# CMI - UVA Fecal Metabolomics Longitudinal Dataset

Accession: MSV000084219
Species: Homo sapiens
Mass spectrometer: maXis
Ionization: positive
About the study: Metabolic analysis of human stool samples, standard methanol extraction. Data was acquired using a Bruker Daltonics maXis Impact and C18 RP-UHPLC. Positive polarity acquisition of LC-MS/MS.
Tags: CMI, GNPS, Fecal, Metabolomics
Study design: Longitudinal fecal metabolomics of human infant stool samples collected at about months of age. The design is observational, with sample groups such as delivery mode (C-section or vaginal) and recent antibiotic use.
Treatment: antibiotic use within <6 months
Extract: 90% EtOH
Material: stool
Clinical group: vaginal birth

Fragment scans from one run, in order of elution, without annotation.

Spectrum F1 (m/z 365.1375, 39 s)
mass_to_charge <- c(365.1371, 363.1733, 341.2393, 338.9044, 337.2057, 311.1677, 283.0255, 281.1492, 249.0580, 234.0811, 233.0776, 226.9832, 197.0077, 191.0474, 187.0650, 179.1068, 174.0373, 173.9866, 173.0218, 172.9504, 165.1043, 160.0404, 146.9852, 111.1136, 105.0453, 91.0520)
ab <- c(999, 68, 65, 82, 59, 63, 59, 68, 35, 91, 131, 56, 35, 147, 108, 54, 72, 105, 87, 75, 89, 35, 131, 65, 103, 68)

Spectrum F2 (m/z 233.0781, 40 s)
mass_to_charge <- c(233.0797, 231.1879, 210.9989, 208.9669, 197.1116, 197.0122, 193.0094, 191.9693, 190.9921, 190.9670, 188.9941, 169.0016, 163.0235, 162.9697, 162.0054, 160.9940, 144.1065, 143.9956, 139.0764, 137.0558, 133.1055, 125.9847, 118.9449, 115.9861, 112.1106, 93.0689, 86.9930, 84.9590)
ab <- c(999, 84, 69, 64, 58, 136, 82, 60, 146, 75, 60, 67, 76, 189, 62, 60, 82, 149, 71, 60, 76, 95, 69, 69, 64, 64, 65, 364)

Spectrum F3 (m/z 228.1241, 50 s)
mass_to_charge <- c(228.1252, 216.9958, 211.1410, 209.1580, 209.0768, 182.1155, 179.0233, 177.0553, 169.0597, 167.0705, 163.9687, 163.0403, 150.0649, 149.0607, 143.0241, 137.0563, 135.0438, 131.0486, 120.0260, 116.0808, 115.9646, 114.0543, 109.1070, 105.0335, 96.0448, 95.0513, 86.0953, 84.9606)
ab <- c(146, 40, 43, 39, 37, 43, 42, 52, 60, 106, 40, 37, 133, 999, 40, 52, 50, 38, 40, 37, 36, 73, 79, 377, 59, 44, 45, 57)

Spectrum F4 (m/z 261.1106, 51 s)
mass_to_charge <- c(261.1095, 246.1349, 228.1234, 218.1407, 210.1129, 200.1294, 190.0712, 182.1153, 174.1141, 173.0078, 144.0987, 136.0392, 132.1011, 131.0579, 128.1054, 115.0400, 99.0454, 98.0960, 97.0274, 87.0314, 86.0946)
ab <- c(111, 999, 236, 185, 31, 806, 32, 115, 20, 46, 23, 25, 46, 99, 42, 27, 46, 52, 27, 76, 46)

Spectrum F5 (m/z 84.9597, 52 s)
mass_to_charge <- c(85.0825, 85.0632, 84.9594, 84.0643)
ab <- c(123, 123, 999, 102)

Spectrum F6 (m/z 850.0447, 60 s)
mass_to_charge <- c(809.9850, 809.0144, 808.7235, 808.0033, 694.0095, 683.9795, 675.9748, 646.9965, 560.9920, 558.4228, 543.9627, 462.0036, 455.2839, 449.9588, 368.9767, 345.6862, 320.9311, 269.9039, 257.9337, 244.9305, 233.9803, 233.0787, 228.9145, 227.9238, 212.9162, 210.9166, 207.9233, 167.9420)
ab <- c(32, 117, 41, 999, 36, 33, 118, 33, 35, 33, 52, 31, 56, 32, 30, 31, 33, 30, 31, 31, 31, 29, 70, 77, 49, 33, 30, 42)

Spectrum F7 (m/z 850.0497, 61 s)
mass_to_charge <- c(850.0444, 810.4348, 810.0049, 809.0043, 807.9971, 789.9879, 675.9766, 655.9791, 640.8943, 563.9731, 543.9797, 432.9268, 403.9477, 339.9974, 320.9308, 301.3164, 299.9295, 297.9404, 249.0110, 247.9329, 245.9365, 243.9438, 236.9663, 234.0798, 228.9100, 227.9263, 207.9199, 175.9874)
ab <- c(105, 27, 29, 135, 999, 27, 103, 50, 30, 33, 26, 23, 23, 23, 26, 24, 62, 25, 23, 40, 132, 41, 35, 26, 46, 42, 35, 32)

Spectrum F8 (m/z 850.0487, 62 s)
mass_to_charge <- c(850.0430, 810.0038, 809.0076, 808.0011, 807.8563, 760.4772, 704.6900, 678.4083, 675.9754, 635.9665, 523.9637, 431.9330, 379.0198, 357.9572, 265.0251, 262.0085, 257.9574, 248.9123, 246.9205, 245.9363, 228.9192, 213.9767, 209.9109, 203.9591, 191.9651, 182.9700, 167.9374, 101.9934)
ab <- c(110, 67, 235, 999, 36, 45, 35, 35, 98, 46, 77, 70, 32, 45, 50, 38, 36, 34, 101, 49, 47, 35, 33, 35, 36, 52, 38, 37)

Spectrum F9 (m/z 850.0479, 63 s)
mass_to_charge <- c(850.0456, 809.0076, 808.0045, 807.1917, 785.5780, 688.5675, 675.9795, 652.6104, 635.9652, 589.4197, 580.4316, 523.9795, 353.8217, 348.9695, 269.9288, 261.0259, 250.9179, 245.9373, 232.9151, 228.9096, 227.9245, 216.9615, 212.9126, 190.9908, 185.9458, 177.9983, 175.9851, 153.0016)
ab <- c(64, 260, 999, 44, 46, 42, 229, 62, 42, 50, 42, 45, 57, 47, 48, 46, 44, 174, 44, 107, 138, 69, 126, 46, 60, 42, 84, 83)

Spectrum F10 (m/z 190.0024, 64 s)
mass_to_charge <- c(181.0417, 174.1035, 163.0278, 155.1100, 145.0142, 143.9994, 143.9598, 134.8292, 127.0682, 125.9891, 125.0923, 119.0009, 113.0562, 105.9591, 102.9697, 100.9683, 98.9568, 88.9534, 84.9590, 79.0499)
ab <- c(154, 101, 194, 125, 352, 93, 101, 93, 81, 125, 214, 198, 154, 138, 142, 117, 133, 125, 999, 150)

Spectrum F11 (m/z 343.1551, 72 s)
mass_to_charge <- c(327.1875, 299.0791, 296.1085, 295.0521, 283.0927, 275.8870, 253.1669, 242.9901, 217.0460, 209.0754, 197.0139, 190.9010, 167.0851, 166.0849, 164.0769, 163.0774, 160.9776, 157.0775, 149.0093, 145.0935, 132.0786, 120.0821, 118.9183, 116.9961, 105.0346, 99.0419, 86.0879, 77.0363)
ab <- c(39, 55, 44, 58, 32, 69, 87, 47, 55, 60, 35, 42, 40, 50, 47, 999, 68, 60, 27, 44, 98, 116, 66, 35, 870, 53, 58, 42)

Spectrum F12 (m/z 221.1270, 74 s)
mass_to_charge <- c(203.1530, 197.0102, 193.0411, 183.9984, 180.8998, 179.0014, 178.9547, 178.0827, 177.0033, 165.0059, 162.9287, 156.0339, 152.9401, 147.9859, 142.1251, 135.9487, 135.0753, 128.9410, 122.0588, 118.9416, 105.0350)
ab <- c(128, 73, 61, 73, 55, 155, 91, 85, 119, 85, 73, 107, 125, 73, 94, 158, 100, 122, 999, 107, 122)

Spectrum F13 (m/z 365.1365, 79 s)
mass_to_charge <- c(365.1396, 341.2436, 308.9699, 300.9370, 284.9374, 267.1118, 267.0781, 266.9143, 265.1804, 265.1016, 264.9428, 255.0137, 231.0329, 227.2740, 219.0565, 215.0119, 198.0799, 164.0759, 162.9733, 155.1094, 134.9893, 132.1040, 131.0010, 126.0642, 121.0643, 113.0270, 84.9605, 84.0454)
ab <- c(999, 116, 87, 94, 109, 116, 153, 185, 120, 127, 196, 134, 145, 102, 120, 109, 156, 116, 84, 120, 182, 127, 164, 138, 102, 138, 113, 182)

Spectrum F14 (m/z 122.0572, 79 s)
mass_to_charge <- c(122.0575, 105.0679, 96.0427, 79.0514)
ab <- c(999, 228, 128, 55)

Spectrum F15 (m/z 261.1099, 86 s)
mass_to_charge <- c(261.1115, 243.9946, 242.1382, 233.0202, 232.1502, 225.0687, 225.0038, 220.0174, 219.0293, 215.0534, 204.9557, 200.0261, 193.0149, 190.9641, 185.0722, 183.1036, 176.9792, 174.1163, 168.9705, 162.9844, 160.9743, 149.0976, 146.0632, 143.1000, 128.9831, 122.0473, 100.9675, 99.0822)
ab <- c(999, 106, 128, 130, 82, 90, 117, 88, 101, 114, 133, 120, 114, 104, 135, 90, 90, 117, 88, 122, 90, 85, 101, 109, 85, 85, 101, 101)

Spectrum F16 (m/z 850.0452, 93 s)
mass_to_charge <- c(809.0013, 807.9968, 676.9912, 675.9736, 583.9809, 575.3853, 549.0617, 543.9771, 457.4123, 432.9469, 411.9535, 326.9292, 326.0338, 299.9261, 297.9378, 295.0854, 267.9950, 247.9315, 245.9348, 232.9251, 228.9171, 227.9260, 180.9741, 165.9447, 164.9581, 155.9841, 148.9695, 146.9812)
ab <- c(366, 999, 49, 143, 56, 56, 57, 92, 61, 52, 57, 47, 56, 111, 53, 51, 50, 56, 225, 69, 75, 87, 46, 64, 47, 55, 46, 49)

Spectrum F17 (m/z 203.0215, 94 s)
mass_to_charge <- c(181.0436, 178.0724, 177.9723, 175.0234, 169.0876, 160.9697, 159.9669, 158.9953, 158.0090, 156.1384, 152.9509, 149.9821, 147.9958, 145.0172, 142.9766, 142.0392, 141.9588, 136.9523, 127.0552, 123.0854, 119.0005, 118.9425, 113.9615, 102.9695, 97.9684, 90.9468, 90.0574, 84.9605)
ab <- c(161, 165, 157, 208, 185, 185, 283, 153, 181, 287, 150, 161, 153, 260, 161, 205, 444, 724, 224, 161, 197, 732, 169, 283, 346, 150, 161, 999)

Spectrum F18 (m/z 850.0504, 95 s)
mass_to_charge <- c(850.0563, 809.0038, 807.9993, 807.9320, 675.9703, 597.5509, 564.9950, 563.9720, 531.0571, 456.0023, 451.9557, 359.9427, 338.9344, 336.9304, 319.9360, 299.9296, 245.9348, 239.9442, 236.9592, 232.9229, 230.9272, 228.9078, 225.9277, 204.2542, 183.9511, 175.9899, 165.9390, 164.9591)
ab <- c(124, 203, 999, 137, 83, 34, 41, 89, 35, 34, 75, 39, 34, 34, 62, 78, 94, 40, 41, 48, 59, 160, 35, 45, 35, 78, 60, 79)

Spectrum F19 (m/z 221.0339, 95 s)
mass_to_charge <- c(221.0309, 218.8669, 211.0540, 202.1375, 190.1023, 186.0833, 184.0909, 183.0063, 177.1226, 175.0269, 174.9967, 161.9887, 161.0077, 159.9479, 147.0319, 145.0190, 143.0015, 142.1244, 136.9544, 134.9565, 133.0318, 132.9557, 122.0631, 118.9386, 116.0070, 102.9762, 95.0630, 84.9593)
ab <- c(397, 68, 82, 191, 91, 115, 118, 71, 68, 65, 109, 97, 109, 56, 94, 85, 82, 62, 79, 106, 132, 82, 167, 197, 82, 106, 123, 999)

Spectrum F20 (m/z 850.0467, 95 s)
mass_to_charge <- c(850.0555, 809.0045, 808.0032, 675.9666, 605.5923, 563.9609, 543.9500, 493.6570, 490.0031, 451.9622, 392.9494, 343.0820, 322.0182, 319.9400, 266.9335, 248.9182, 247.9332, 245.9327, 230.9277, 228.9125, 227.9256, 215.9741, 212.9984, 212.9075, 205.9310, 167.9345, 129.9834, 95.0094)
ab <- c(125, 198, 999, 41, 36, 64, 70, 36, 38, 38, 37, 36, 37, 77, 51, 65, 51, 88, 63, 72, 43, 36, 35, 43, 37, 45, 35, 39)

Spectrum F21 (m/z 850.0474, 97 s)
mass_to_charge <- c(850.0447, 809.0054, 808.3848, 808.0037, 675.9702, 648.4796, 587.9522, 583.9797, 543.9645, 451.9509, 451.4208, 440.9774, 431.9379, 396.8313, 346.3893, 319.9331, 299.9276, 258.9629, 246.9180, 245.9352, 233.0775, 228.9049, 227.9236, 174.0029, 162.9567, 155.9940, 125.9881, 90.0140)
ab <- c(124, 172, 52, 999, 208, 48, 67, 70, 65, 51, 49, 53, 59, 41, 53, 75, 57, 55, 147, 147, 46, 61, 70, 48, 42, 43, 40, 42)

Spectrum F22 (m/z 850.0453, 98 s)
mass_to_charge <- c(850.0463, 809.0076, 807.9989, 675.9948, 668.4017, 604.4467, 583.9631, 523.9562, 478.8427, 431.9533, 359.9461, 320.9201, 257.9481, 256.9658, 249.8928, 247.0026, 246.9208, 245.9357, 233.8980, 233.0870, 225.9292, 207.9228, 183.9491, 175.9891, 155.9790, 153.9928, 92.0290, 90.0152)
ab <- c(99, 95, 999, 128, 39, 37, 66, 63, 34, 77, 34, 46, 46, 48, 39, 39, 107, 45, 41, 34, 53, 42, 40, 86, 40, 38, 51, 46)

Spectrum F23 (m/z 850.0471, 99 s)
mass_to_charge <- c(850.0494, 810.0059, 809.0067, 807.9966, 676.9897, 675.9680, 675.8755, 655.9849, 563.9647, 503.9446, 461.5205, 444.9867, 427.4020, 411.9445, 388.9936, 357.9583, 328.9677, 299.9222, 296.9258, 269.0226, 254.9714, 246.9169, 234.9613, 234.0466, 228.9105, 227.9267, 175.9915, 162.9594)
ab <- c(76, 93, 206, 999, 58, 55, 37, 77, 39, 56, 39, 37, 55, 44, 65, 43, 38, 67, 39, 44, 54, 44, 39, 44, 83, 160, 119, 38)

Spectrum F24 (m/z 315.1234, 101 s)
mass_to_charge <- c(150.0620, 149.0588, 105.0330, 77.0374)
ab <- c(113, 999, 308, 31)

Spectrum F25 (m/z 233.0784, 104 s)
mass_to_charge <- c(233.0791, 222.8557, 214.1064, 208.9749, 196.1006, 193.0016, 186.0137, 181.0376, 180.9772, 177.0354, 174.9992, 172.0581, 163.0304, 147.9576, 146.9744, 144.9984, 144.9598, 143.9971, 129.9507, 128.9873, 127.9904, 125.9876, 121.1064, 112.0788, 106.0358, 105.0330, 84.9596, 77.0393)
ab <- c(999, 77, 191, 71, 102, 190, 60, 102, 58, 60, 60, 74, 106, 63, 61, 57, 76, 182, 57, 58, 69, 165, 80, 73, 57, 74, 384, 57)

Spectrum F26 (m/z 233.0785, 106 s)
mass_to_charge <- c(233.0800, 218.0694, 214.1051, 208.9710, 192.9999, 187.1227, 187.0703, 183.8464, 181.0394, 165.0055, 164.0317, 163.0303, 162.0066, 158.9257, 155.1037, 145.0171, 144.9570, 143.9994, 137.9935, 128.9872, 126.9921, 125.9866, 115.9636, 108.0459, 102.9705, 100.9927, 84.9594, 79.0526)
ab <- c(999, 34, 64, 43, 125, 32, 33, 28, 98, 32, 34, 71, 34, 31, 59, 82, 30, 89, 32, 51, 31, 123, 34, 32, 106, 42, 191, 36)

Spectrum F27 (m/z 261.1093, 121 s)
mass_to_charge <- c(261.1114, 249.0179, 244.1210, 242.1389, 238.9811, 224.0199, 215.0226, 214.1413, 204.0897, 204.0401, 203.1372, 202.0149, 201.1832, 185.8148, 173.0099, 165.0053, 161.0184, 159.9701, 159.0019, 149.0098, 141.9457, 129.9942, 127.0071, 118.9327, 97.9646, 97.1016, 86.0993, 86.0816)
ab <- c(999, 176, 85, 149, 94, 158, 100, 91, 82, 100, 100, 109, 85, 134, 121, 115, 140, 106, 170, 146, 97, 91, 115, 85, 167, 115, 103, 85)

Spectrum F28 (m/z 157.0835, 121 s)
mass_to_charge <- c(157.0861, 135.0501, 130.0841, 125.0275, 116.9585, 111.9670, 111.0800, 110.0692, 97.9522, 97.0612, 95.0872, 93.0682)
ab <- c(999, 134, 80, 116, 116, 116, 94, 116, 127, 148, 192, 239)

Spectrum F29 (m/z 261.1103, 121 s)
mass_to_charge <- c(261.1082, 259.1866, 254.0740, 252.0570, 244.0600, 238.0758, 224.1411, 220.0419, 218.9928, 217.0141, 214.1422, 209.1534, 209.0986, 189.0428, 187.9997, 181.0373, 164.1030, 162.9767, 149.0965, 144.0725, 141.9540, 133.0129, 128.9507, 111.0482, 100.9886, 99.0808, 88.0363, 84.0814)
ab <- c(999, 72, 50, 77, 73, 64, 108, 60, 66, 72, 141, 58, 68, 68, 93, 54, 89, 62, 41, 50, 58, 68, 77, 70, 50, 62, 48, 97)

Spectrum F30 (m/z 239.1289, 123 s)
mass_to_charge <- c(223.1292, 211.0502, 207.9204, 205.0974, 194.1058, 180.1417, 180.0631, 179.7829, 167.0707, 165.9973, 164.9792, 164.0779, 163.0748, 151.0702, 150.9706, 141.0661, 132.9524, 115.1128, 105.0335, 95.0452, 84.9613)
ab <- c(71, 141, 78, 152, 119, 115, 111, 93, 82, 119, 111, 82, 999, 93, 56, 108, 78, 167, 349, 41, 115)

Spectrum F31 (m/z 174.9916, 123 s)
mass_to_charge <- c(171.0351, 170.1140, 158.9712, 155.1095, 146.9909, 131.0038, 125.0009, 118.9412, 115.0339, 114.9784, 105.0049, 100.9916, 99.0128, 90.9470, 87.9657, 84.9600)
ab <- c(125, 151, 121, 118, 151, 70, 125, 73, 114, 66, 118, 55, 107, 99, 129, 999)

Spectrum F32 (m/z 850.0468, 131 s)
mass_to_charge <- c(850.0547, 809.0071, 808.0031, 807.8906, 675.9854, 655.9666, 576.0989, 501.6023, 482.9845, 462.0043, 460.9842, 446.1114, 414.0438, 394.0233, 319.9311, 297.9266, 279.9284, 266.9330, 245.9349, 228.9057, 227.9226, 214.9056, 210.9164, 187.9417, 182.9699, 175.9904, 167.9289, 164.9651)
ab <- c(136, 279, 999, 38, 185, 40, 40, 43, 37, 37, 36, 50, 38, 37, 132, 44, 36, 37, 88, 71, 70, 45, 40, 71, 38, 44, 41, 47)

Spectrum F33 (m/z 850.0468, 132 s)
mass_to_charge <- c(850.0429, 809.0004, 807.9983, 693.9899, 677.0040, 675.9861, 563.9811, 453.9420, 412.9534, 355.9493, 345.9825, 291.0440, 274.9557, 249.9038, 247.0064, 243.9413, 237.9476, 228.9109, 227.9234, 225.9297, 212.9098, 185.9489, 182.9685, 175.9775, 164.9574, 147.0238, 146.9688, 144.0108)
ab <- c(90, 243, 999, 75, 51, 102, 53, 77, 44, 42, 42, 43, 44, 54, 55, 44, 44, 130, 62, 93, 43, 73, 63, 52, 70, 44, 54, 44)

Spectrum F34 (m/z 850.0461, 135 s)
mass_to_charge <- c(850.0520, 809.0118, 808.7554, 808.0042, 719.0462, 675.9838, 658.4998, 656.0048, 621.0812, 613.0482, 583.9609, 563.9615, 543.9602, 495.4151, 471.9673, 461.7535, 440.0175, 351.9242, 314.9934, 310.9825, 248.9152, 247.9340, 246.9170, 245.9344, 243.9408, 236.9621, 228.9020, 227.9292)
ab <- c(70, 214, 54, 999, 48, 80, 46, 45, 53, 43, 45, 58, 59, 60, 59, 44, 45, 45, 42, 42, 67, 130, 100, 82, 49, 45, 88, 73)

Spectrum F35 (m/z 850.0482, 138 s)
mass_to_charge <- c(809.0004, 807.9995, 697.9800, 676.9883, 675.9614, 655.9735, 653.6282, 645.9644, 596.9260, 517.0220, 514.5856, 431.9570, 381.9045, 341.9410, 307.9095, 299.9278, 298.1028, 268.9793, 247.9306, 246.9195, 245.9384, 228.9065, 227.9276, 226.9158, 209.9526, 167.9350, 166.9495, 145.9365)
ab <- c(162, 999, 59, 98, 153, 122, 56, 56, 66, 53, 50, 65, 54, 60, 72, 71, 56, 57, 120, 85, 122, 185, 90, 76, 50, 94, 60, 53)

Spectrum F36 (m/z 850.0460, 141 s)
mass_to_charge <- c(850.0490, 810.0090, 809.0010, 808.0030, 807.8916, 722.4116, 675.9819, 563.9619, 527.9541, 517.9240, 472.9337, 457.4770, 431.9429, 353.9564, 346.9666, 341.0377, 340.9159, 310.9398, 299.8623, 297.9407, 267.0593, 243.9341, 236.9610, 234.9710, 231.0911, 230.9266, 227.9231, 151.0004)
ab <- c(186, 46, 301, 999, 46, 69, 107, 45, 49, 47, 44, 63, 52, 52, 45, 53, 51, 45, 49, 49, 47, 61, 97, 53, 61, 100, 145, 46)

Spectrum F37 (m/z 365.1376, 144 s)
mass_to_charge <- c(365.1349, 363.0653, 356.0804, 330.9886, 326.8930, 317.0244, 315.0316, 314.0652, 295.0868, 273.1519, 272.0472, 266.0756, 251.0163, 243.1034, 239.1373, 229.0778, 221.0343, 219.0621, 219.0090, 218.0468, 212.8881, 204.9159, 200.9220, 195.1101, 163.0322, 157.0844, 156.9768, 122.9115)
ab <- c(999, 38, 53, 49, 45, 45, 53, 45, 91, 47, 51, 63, 71, 67, 51, 36, 63, 40, 69, 69, 45, 63, 69, 101, 81, 69, 85, 59)

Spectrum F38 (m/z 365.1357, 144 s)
mass_to_charge <- c(365.1393, 350.1831, 337.1828, 309.1013, 301.1467, 295.1259, 294.1230, 294.0023, 285.9603, 282.0905, 279.9973, 261.9767, 244.0900, 243.0979, 237.9003, 233.0787, 232.8564, 223.0167, 219.0489, 197.0365, 188.9862, 179.0218, 168.9055, 157.0824, 145.0147, 111.0815, 104.0670, 85.0971)
ab <- c(999, 68, 28, 32, 29, 33, 39, 43, 28, 27, 42, 37, 33, 65, 35, 69, 29, 40, 32, 35, 27, 32, 28, 34, 32, 41, 30, 32)

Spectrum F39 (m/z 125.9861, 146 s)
mass_to_charge <- c(115.0270, 106.9412, 102.9701, 101.0296, 99.0860, 97.9904, 97.0990, 97.0648, 84.9595, 84.0428, 81.0707, 74.9754)
ab <- c(86, 88, 132, 72, 70, 63, 39, 58, 999, 83, 58, 58)

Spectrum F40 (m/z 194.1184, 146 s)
mass_to_charge <- c(194.1205, 183.0177, 179.0208, 177.8778, 171.1214, 161.0851, 148.9972, 136.1092, 135.9519, 135.1019, 135.0439, 133.0848, 120.0815, 107.0504, 105.0227, 100.9903, 88.9465, 84.9575)
ab <- c(999, 163, 116, 60, 94, 88, 175, 34, 110, 103, 269, 110, 94, 69, 85, 56, 163, 157)

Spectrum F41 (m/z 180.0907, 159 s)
mass_to_charge <- c(180.0904, 175.0086, 171.0857, 168.0798, 164.1071, 162.0858, 159.0681, 153.0586, 150.0587, 147.0341, 144.0621, 143.1064, 136.1076, 127.0511, 127.0054, 126.0988, 124.0486, 118.0468, 109.0403, 100.0360, 97.0977, 93.0614, 91.0533, 90.9497, 85.0625, 85.0347, 79.0519, 76.0639)
ab <- c(688, 29, 999, 31, 35, 49, 58, 32, 29, 29, 74, 121, 53, 102, 76, 37, 79, 150, 79, 43, 29, 31, 61, 34, 41, 28, 32, 27)

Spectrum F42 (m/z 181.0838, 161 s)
mass_to_charge <- c(181.0831, 165.0887, 164.1150, 162.0957, 161.0101, 151.1275, 151.0549, 150.0428, 136.1129, 136.0741, 135.0907, 135.0473, 134.0964, 131.0480, 127.0504, 124.0804, 124.0433, 123.0813, 123.0426, 121.0889, 120.0823, 115.9739, 104.0494, 103.0214, 83.0833, 83.0544, 82.0399, 81.0695)
ab <- c(999, 69, 48, 91, 44, 63, 65, 43, 62, 68, 47, 49, 98, 46, 74, 109, 42, 75, 66, 80, 93, 44, 44, 50, 42, 43, 49, 73)

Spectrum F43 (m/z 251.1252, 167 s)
mass_to_charge <- c(251.1266, 235.0947, 234.0909, 233.1552, 232.1396, 225.0417, 215.1299, 206.0745, 204.1339, 195.0597, 193.0612, 179.0667, 177.0922, 174.8185, 172.0717, 149.1024, 148.1072, 147.0652, 147.0476, 146.0962, 137.1047, 137.0557, 130.0676, 120.0841, 118.0649, 117.0559, 114.0882, 95.0584)
ab <- c(999, 36, 25, 39, 56, 25, 31, 26, 31, 29, 36, 26, 34, 34, 28, 35, 30, 46, 30, 36, 27, 32, 33, 28, 29, 35, 31, 49)

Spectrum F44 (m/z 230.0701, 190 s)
mass_to_charge <- c(230.0709, 224.0934, 215.0226, 212.1324, 212.0972, 207.0513, 197.0106, 193.1635, 190.1004, 181.0529, 180.0069, 179.0031, 169.0626, 165.9931, 160.9924, 158.1040, 151.0622, 150.0635, 149.0603, 147.9837, 139.1181, 138.0678, 133.0992, 106.0381, 105.0331, 100.9888, 98.9765, 77.0375)
ab <- c(181, 44, 81, 44, 58, 71, 350, 46, 40, 48, 41, 155, 42, 46, 77, 59, 67, 346, 362, 38, 38, 40, 40, 64, 999, 60, 72, 58)

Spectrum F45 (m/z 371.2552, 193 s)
mass_to_charge <- c(371.2545, 369.2759, 369.2271, 354.2525, 353.2460, 353.1923, 336.2324, 335.2349, 216.1238, 200.1628, 198.1127, 192.1750, 191.1617, 190.1590, 188.0745, 172.1001, 146.0612, 139.1130, 134.0946, 122.0941, 119.0837, 118.0658, 117.0688, 112.0749, 110.0605, 107.0871, 105.0700, 84.0812)
ab <- c(699, 142, 160, 153, 999, 50, 137, 526, 179, 53, 250, 476, 59, 225, 117, 54, 55, 67, 54, 278, 54, 55, 65, 90, 85, 76, 82, 177)

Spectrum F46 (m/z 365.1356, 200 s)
mass_to_charge <- c(365.1383, 363.2249, 363.1309, 349.2502, 346.2706, 335.1383, 282.0954, 277.1587, 276.2085, 275.1633, 273.0994, 267.1572, 260.0247, 195.1013, 192.1044, 178.9988, 172.1097, 167.1064, 165.0969, 161.1342, 134.1021, 123.0396, 121.0626, 113.9814, 107.0511, 95.0488, 82.0623, 81.0701)
ab <- c(999, 106, 98, 147, 71, 86, 81, 96, 64, 79, 65, 127, 73, 74, 63, 77, 118, 93, 123, 65, 62, 103, 91, 72, 63, 76, 60, 93)

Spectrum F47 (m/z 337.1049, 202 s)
mass_to_charge <- c(337.1042, 335.2409, 335.1835, 317.1729, 293.1729, 291.1791, 290.1810, 247.2232, 247.1184, 247.0825, 246.1823, 223.1486, 223.0801, 223.0565, 222.0770, 176.0716, 160.9920, 156.1153, 149.0500, 146.0969, 145.0905, 137.0583, 131.0729, 130.0640, 129.0667, 123.0795, 120.0798, 107.0500)
ab <- c(999, 47, 88, 22, 29, 32, 76, 22, 23, 23, 22, 22, 21, 21, 75, 232, 23, 22, 23, 34, 37, 26, 30, 192, 38, 25, 23, 72)

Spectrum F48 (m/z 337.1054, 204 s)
mass_to_charge <- c(337.1063, 335.1822, 320.2110, 299.2081, 290.1721, 279.1671, 234.1848, 231.1000, 227.1203, 223.0735, 222.0749, 213.0581, 209.1626, 195.0993, 190.0693, 176.0697, 167.0718, 166.0878, 153.0893, 151.0365, 149.0991, 134.0819, 133.1013, 130.0642, 117.0679, 108.0787, 85.0668, 84.0799)
ab <- c(919, 999, 31, 29, 82, 36, 32, 28, 31, 38, 65, 27, 29, 45, 27, 122, 46, 31, 28, 27, 27, 29, 29, 76, 37, 29, 41, 37)

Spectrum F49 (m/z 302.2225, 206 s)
mass_to_charge <- c(302.2210, 300.2068, 281.2002, 252.0927, 231.1121, 210.1304, 188.0924, 179.1494, 179.0347, 177.0541, 170.0947, 166.1059, 165.1034, 163.1112, 157.1003, 156.0953, 153.1059, 149.0632, 141.0509, 138.1284, 132.0308, 128.0789, 118.0904, 106.9850, 105.0315, 96.0898, 95.0610, 86.0227)
ab <- c(999, 41, 41, 41, 41, 87, 126, 45, 42, 44, 51, 79, 349, 86, 42, 41, 42, 86, 41, 46, 159, 49, 40, 43, 57, 47, 268, 84)

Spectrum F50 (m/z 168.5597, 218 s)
mass_to_charge <- c(166.0968, 166.0504, 166.0313, 164.9819, 157.0540, 155.0679, 151.1484, 149.0094, 146.9816, 139.0031, 137.9758, 135.0577, 133.0174, 130.9987, 128.9841, 123.0458, 120.0265, 115.0098, 114.9830, 112.9920, 106.0406, 105.0331, 104.9898, 98.9765, 96.9817, 95.0505, 77.0359)
ab <- c(22, 123, 52, 45, 170, 43, 35, 25, 43, 49, 30, 51, 138, 48, 34, 25, 49, 112, 49, 71, 32, 999, 43, 38, 23, 82, 57)

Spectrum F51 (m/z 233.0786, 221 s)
mass_to_charge <- c(233.0798, 231.0823, 223.1175, 218.1875, 209.0574, 207.0981, 201.0951, 194.1158, 189.0412, 180.1132, 179.1553, 179.0323, 158.0208, 156.0948, 155.1050, 153.0182, 151.1150, 151.0413, 150.0950, 149.1116, 147.1168, 135.1155, 129.0270, 122.0971, 107.0870, 105.0329, 93.0680, 77.0185)
ab <- c(999, 65, 84, 86, 155, 97, 69, 135, 84, 97, 90, 116, 60, 71, 103, 105, 103, 62, 99, 60, 71, 60, 65, 75, 95, 127, 71, 69)
